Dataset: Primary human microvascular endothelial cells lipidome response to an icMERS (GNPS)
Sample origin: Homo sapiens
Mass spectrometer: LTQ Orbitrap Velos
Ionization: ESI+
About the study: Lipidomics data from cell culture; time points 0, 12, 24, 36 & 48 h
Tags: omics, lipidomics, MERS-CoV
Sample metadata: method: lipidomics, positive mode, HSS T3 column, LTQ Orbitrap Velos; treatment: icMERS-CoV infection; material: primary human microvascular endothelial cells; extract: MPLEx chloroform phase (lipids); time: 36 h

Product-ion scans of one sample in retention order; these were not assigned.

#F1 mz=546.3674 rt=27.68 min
# big peaks [>30%]
391.2871 / 459.3583 / 528.4476 / 529.3564
# mid-size peaks [5-30%]
487.2665 / 488.4282 / 490.3799 / 510.5401 / 511.4130 / 527.3942

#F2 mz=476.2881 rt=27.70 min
# big peaks [>30%]
459.3868
# mid-size peaks [5-30%]
291.2250 / 419.2975 / 420.2766 / 441.3561
# small peaks [<5%]
261.1659 / 363.2992 / 364.3235 / 403.3140 / 457.5400

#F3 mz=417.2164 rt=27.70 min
# big peaks [>30%]
263.0455 / 305.0925 / 305.1282 / 361.1571
# mid-size peaks [5-30%]
249.0666 / 251.0455 / 307.1081 / 319.1077 / 363.1710 / 417.2173

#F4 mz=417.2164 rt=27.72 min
# big peaks [>30%]
361.1563
# mid-size peaks [5-30%]
319.1987 / 363.2471 / 375.1104 / 399.3485
# small peaks [<5%]
305.1164

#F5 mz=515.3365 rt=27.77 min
# big peaks [>30%]
459.2643
# mid-size peaks [5-30%]
403.2033 / 441.2539
# small peaks [<5%]
95.0851 / 149.0585 / 403.3025 / 464.6794 / 471.2831 / 472.2860 / 497.3130

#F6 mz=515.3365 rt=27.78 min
# big peaks [>30%]
459.2039
# mid-size peaks [5-30%]
403.2415 / 441.2580 / 457.3466 / 496.4155 / 497.3654 / 498.3327
# small peaks [<5%]
471.3225 / 472.4562 / 479.3811

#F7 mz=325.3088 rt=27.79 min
# big peaks [>30%]
109.1006 / 325.3051
# mid-size peaks [5-30%]
95.0848 / 97.1005 / 111.1162 / 123.1162 / 137.1318 / 149.1318 / 151.1474 / 307.2974

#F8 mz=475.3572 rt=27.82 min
# big peaks [>30%]
419.2418 / 458.3313
# mid-size peaks [5-30%]
418.2758 / 457.5183
# small peaks [<5%]
417.3325

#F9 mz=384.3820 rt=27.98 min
# big peaks [>30%]
366.3822 / 384.3857
# mid-size peaks [5-30%]
284.3394 / 367.3140
# small peaks [<5%]
300.3614 / 324.3849 / 328.3504 / 340.4071 / 348.3204

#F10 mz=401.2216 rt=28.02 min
# big peaks [>30%]
311.2933 / 401.2224
# mid-size peaks [5-30%]
312.2968 / 345.1602

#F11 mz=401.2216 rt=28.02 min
# big peaks [>30%]
311.3224 / 312.3128
# mid-size peaks [5-30%]
345.1979 / 383.3195

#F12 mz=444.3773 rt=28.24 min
# big peaks [>30%]
311.3293 / 426.4362 / 427.3091
# mid-size peaks [5-30%]
223.2474 / 224.2156 / 300.3669 / 318.3387 / 371.4298 / 388.3659
# small peaks [<5%]
285.3151

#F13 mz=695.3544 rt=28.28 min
# big peaks [>30%]
102.1271
# mid-size peaks [5-30%]
162.0927 / 184.0724 / 311.2929 / 312.2964
# small peaks [<5%]
123.0409 / 185.1096 / 428.3502 / 429.3496 / 656.1217

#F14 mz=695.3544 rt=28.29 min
# big peaks [>30%]
594.5203 / 677.6166 / 678.5399
# mid-size peaks [5-30%]
428.4474 / 593.4435 / 608.5148 / 635.5013 / 637.5085 / 639.4524 / 676.7203

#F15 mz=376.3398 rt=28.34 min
# big peaks [>30%]
110.0595 / 236.1998 / 250.1794
# mid-size peaks [5-30%]
293.1859 / 302.1853 / 358.2457 / 358.3066

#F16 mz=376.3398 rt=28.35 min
# big peaks [>30%]
236.2460 / 250.1868 / 321.0382 / 358.3220 / 359.3087
# mid-size peaks [5-30%]
110.1384 / 293.2795 / 341.1960
# small peaks [<5%]
292.3062 / 331.3712

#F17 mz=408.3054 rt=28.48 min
# big peaks [>30%]
221.2172 / 250.1836 / 295.1386 / 296.0737 / 362.3372 / 390.3677
# mid-size peaks [5-30%]
182.9885 / 249.1205 / 266.1876 / 278.1523

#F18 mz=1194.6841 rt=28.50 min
# big peaks [>30%]
591.5377 / 877.6368 / 1135.5465 / 1158.6200 / 1159.8052 / 1176.4434 / 1177.7939
# mid-size peaks [5-30%]
559.4733 / 1011.2034 / 1155.2312

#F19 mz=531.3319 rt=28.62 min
# big peaks [>30%]
419.2670 / 475.2812 / 513.4192
# mid-size peaks [5-30%]
250.2419 / 377.4242 / 401.2587 / 446.3965 / 457.3626 / 473.3831 / 514.4233

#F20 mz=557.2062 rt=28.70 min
# big peaks [>30%]
540.0626
# mid-size peaks [5-30%]
183.1755 / 339.9707 / 538.7955
# small peaks [<5%]
500.6675 / 501.4387 / 526.1573 / 548.8229

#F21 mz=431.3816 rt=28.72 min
# big peaks [>30%]
228.1857 / 244.1814
# mid-size peaks [5-30%]
163.1900 / 173.1381 / 198.1841 / 209.1629 / 227.2128 / 312.3245 / 375.3049 / 413.3992

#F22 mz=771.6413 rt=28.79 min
# big peaks [>30%]
473.2376 / 474.2565 / 753.6365 / 754.6598
# mid-size peaks [5-30%]
244.2192 / 365.3298 / 599.5623 / 713.4788 / 741.4060 / 762.7123

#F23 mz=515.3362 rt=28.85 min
# big peaks [>30%]
459.3712
# mid-size peaks [5-30%]
441.3134 / 497.4340 / 498.2500
# small peaks [<5%]
402.3579 / 403.2931 / 457.4013 / 458.3608 / 473.4219 / 496.5317

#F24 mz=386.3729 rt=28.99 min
# big peaks [>30%]
341.1507 / 368.3537 / 369.3207
# mid-size peaks [5-30%]
218.1635 / 300.3097 / 324.3719 / 331.1894 / 350.3764 / 354.3423
# small peaks [<5%]
330.2816

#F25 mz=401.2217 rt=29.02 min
# big peaks [>30%]
311.2930 / 401.2221
# mid-size peaks [5-30%]
312.2968 / 345.1599
# small peaks [<5%]
149.0593 / 289.0972 / 383.3286

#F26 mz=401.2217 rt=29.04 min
# big peaks [>30%]
311.3649 / 312.3285 / 345.2043 / 383.3679
# mid-size peaks [5-30%]
346.1688 / 382.4474
# small peaks [<5%]
233.1801 / 355.3596 / 365.2944 / 384.3281

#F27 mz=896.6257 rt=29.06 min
# big peaks [>30%]
199.1686 / 227.1997
# mid-size peaks [5-30%]
171.1374 / 255.2310
# small peaks [<5%]
99.0431 / 111.0435

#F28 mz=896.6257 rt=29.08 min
# big peaks [>30%]
199.0897 / 227.1576 / 255.1631 / 879.6293
# mid-size peaks [5-30%]
459.3820 / 711.7409 / 878.4883
# small peaks [<5%]
243.1611 / 487.4135 / 503.4180

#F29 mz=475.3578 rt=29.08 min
# big peaks [>30%]
195.1372 / 196.1407 / 325.3089 / 418.2204 / 419.2228
# mid-size peaks [5-30%]
326.3122 / 332.1936 / 362.1583 / 363.1609 / 458.3342

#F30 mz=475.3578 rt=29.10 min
# big peaks [>30%]
419.2690 / 458.3564
# mid-size peaks [5-30%]
418.3207
# small peaks [<5%]
325.3340 / 459.0610 / 466.5178

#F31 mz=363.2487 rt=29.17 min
# big peaks [>30%]
251.1313
# mid-size peaks [5-30%]
247.1526 / 307.0907 / 345.2935
# small peaks [<5%]
138.9727 / 149.1768 / 151.1683 / 223.1966 / 305.2811 / 327.3854

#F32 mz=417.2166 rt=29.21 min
# big peaks [>30%]
361.1616
# mid-size peaks [5-30%]
319.1065 / 363.1576 / 375.2361 / 399.2848
# small peaks [<5%]
295.2407 / 305.1487 / 362.3688 / 400.3175

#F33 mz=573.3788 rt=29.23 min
# big peaks [>30%]
188.0447 / 224.2274 / 264.7268 / 321.7259 / 381.2855 / 457.6909 / 461.3466 / 490.4606 / 540.6003 / 555.4306

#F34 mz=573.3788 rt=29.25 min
# big peaks [>30%]
461.4379 / 555.5125 / 564.3599
# mid-size peaks [5-30%]
515.5533 / 516.7469 / 517.4251 / 537.6212 / 554.4844 / 556.4728 / 565.1506

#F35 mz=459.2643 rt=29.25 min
# big peaks [>30%]
347.1392 / 403.1993
# mid-size peaks [5-30%]
291.0770 / 402.2256 / 459.2594
# small peaks [<5%]
149.0596

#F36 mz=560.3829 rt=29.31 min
# big peaks [>30%]
403.2018 / 459.2643
# mid-size peaks [5-30%]
140.1429 / 347.1393 / 421.3999 / 448.4102 / 515.3254
# small peaks [<5%]
227.2000 / 309.2768 / 336.2858

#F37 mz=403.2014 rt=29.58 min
# big peaks [>30%]
347.1420 / 385.3436
# mid-size peaks [5-30%]
329.1910 / 384.3916
# small peaks [<5%]
149.0823 / 217.1681 / 263.2814 / 291.0706 / 346.3632 / 348.0536

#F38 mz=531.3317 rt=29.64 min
# big peaks [>30%]
418.2193 / 419.1907 / 419.2354 / 474.2826 / 475.2510 / 475.3094
# mid-size peaks [5-30%]
309.1614 / 363.1609 / 441.2493 / 446.3582

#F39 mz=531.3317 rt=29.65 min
# big peaks [>30%]
475.2669 / 513.3866
# mid-size peaks [5-30%]
419.4172 / 446.4257 / 474.3153 / 514.4615
# small peaks [<5%]
377.2856 / 457.3022 / 473.4578 / 495.3304

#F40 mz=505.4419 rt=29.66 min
# big peaks [>30%]
281.1949 / 393.3199 / 505.4445
# mid-size peaks [5-30%]
140.1066 / 239.1972 / 351.3218
# small peaks [<5%]
109.1007 / 123.1164 / 127.0721 / 433.4002

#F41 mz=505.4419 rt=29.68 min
# big peaks [>30%]
393.3262
# mid-size peaks [5-30%]
281.2217 / 487.4737 / 488.3661 / 496.9894
# small peaks [<5%]
351.3911

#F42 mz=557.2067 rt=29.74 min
# big peaks [>30%]
540.0222
# mid-size peaks [5-30%]
183.1450 / 340.0138 / 501.4125
# small peaks [<5%]
521.5213 / 538.4600 / 540.6770

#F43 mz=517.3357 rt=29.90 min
# big peaks [>30%]
417.2173 / 473.2795
# mid-size peaks [5-30%]
361.1549 / 387.2071 / 388.2099 / 405.2091 / 406.2144 / 444.2729 / 462.2809
# small peaks [<5%]
461.2751

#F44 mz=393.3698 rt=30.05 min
# big peaks [>30%]
109.1006 / 393.3657
# mid-size peaks [5-30%]
95.0849 / 123.1163 / 137.1319 / 151.1475 / 335.3292 / 351.3605 / 375.3596 / 376.2580

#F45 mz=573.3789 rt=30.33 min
# big peaks [>30%]
555.3320
# mid-size peaks [5-30%]
286.3570 / 287.3300 / 461.3885 / 515.4754 / 556.3835
# small peaks [<5%]
513.4725 / 517.4158 / 537.7421 / 564.5583

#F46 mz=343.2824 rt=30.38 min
# big peaks [>30%]
325.3739
# mid-size peaks [5-30%]
119.0649 / 231.1923 / 259.2755 / 269.3236 / 286.6988 / 287.3381 / 301.2643 / 315.3444 / 326.2700

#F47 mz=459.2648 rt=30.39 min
# big peaks [>30%]
347.1391 / 403.1981 / 403.2386
# mid-size peaks [5-30%]
291.0765 / 402.2258 / 459.2608
# small peaks [<5%]
197.0357 / 346.1645

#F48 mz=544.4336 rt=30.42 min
# big peaks [>30%]
487.2193 / 488.2604 / 526.4014 / 527.3904
# mid-size peaks [5-30%]
431.2664 / 432.3868 / 439.4863 / 457.3380 / 481.5016 / 509.3404

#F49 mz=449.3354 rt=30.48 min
# big peaks [>30%]
431.4020
# mid-size peaks [5-30%]
123.1669 / 165.1822 / 375.3251 / 389.4292 / 393.1402 / 403.3972 / 413.5048
# small peaks [<5%]
151.1998 / 432.4244

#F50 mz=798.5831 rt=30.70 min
# big peaks [>30%]
184.0726
# mid-size peaks [5-30%]
194.8610 / 195.0036 / 207.9975 / 208.8874 / 339.2901 / 371.9778 / 459.2473 / 460.2487 / 596.3308

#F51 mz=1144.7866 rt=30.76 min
# big peaks [>30%]
1127.7921
# mid-size peaks [5-30%]
271.2727 / 359.4097 / 513.4745 / 531.4061 / 575.4670 / 663.5862 / 707.6341 / 901.7700 / 945.7984

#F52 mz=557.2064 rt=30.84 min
# big peaks [>30%]
539.9882
# mid-size peaks [5-30%]
183.2303 / 340.0500 / 501.3125 / 538.4456
# small peaks [<5%]
500.2906 / 521.3601 / 548.7900

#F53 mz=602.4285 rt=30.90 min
# big peaks [>30%]
515.3928 / 584.3193 / 585.3426 / 593.6673
# mid-size peaks [5-30%]
491.0485 / 544.4833 / 546.4930 / 557.4802 / 567.3718 / 583.0350

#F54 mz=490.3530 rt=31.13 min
# big peaks [>30%]
377.1864 / 378.1894 / 434.2514
# mid-size peaks [5-30%]
233.1518 / 234.1556 / 235.1599 / 251.1637 / 252.1665 / 253.1699 / 322.1275

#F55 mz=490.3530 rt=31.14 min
# big peaks [>30%]
434.2733 / 473.3796
# mid-size peaks [5-30%]
433.3461
# small peaks [<5%]
151.1620 / 329.2126 / 378.2779 / 455.3612

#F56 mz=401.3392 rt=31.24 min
# big peaks [>30%]
365.3916 / 383.3576
# mid-size peaks [5-30%]
175.1658 / 257.2979 / 271.2341 / 311.3262 / 355.3262
# small peaks [<5%]
229.1599 / 253.3091 / 345.2325

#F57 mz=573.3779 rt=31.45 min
# big peaks [>30%]
555.4529
# mid-size peaks [5-30%]
286.3150 / 287.3055 / 461.4471 / 515.4584 / 517.3040 / 537.4608 / 556.4731
# small peaks [<5%]
335.2991 / 554.5245

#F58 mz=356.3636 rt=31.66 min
# big peaks [>30%]
295.2985 / 338.3409
# mid-size peaks [5-30%]
270.3145 / 282.2778 / 296.3299 / 300.1651 / 300.3254 / 310.3450 / 314.3407 / 326.3395

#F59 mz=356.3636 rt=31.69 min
# big peaks [>30%]
338.3692
# mid-size peaks [5-30%]
300.3030 / 314.3052 / 339.3777
# small peaks [<5%]
100.1187 / 268.1811 / 282.2108 / 296.3486 / 311.3505 / 324.3105

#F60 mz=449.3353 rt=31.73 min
# big peaks [>30%]
431.3765 / 449.3344
# mid-size peaks [5-30%]
109.0911 / 123.1135 / 151.1765 / 389.2617 / 391.4580 / 393.1296 / 413.3359 / 432.2925
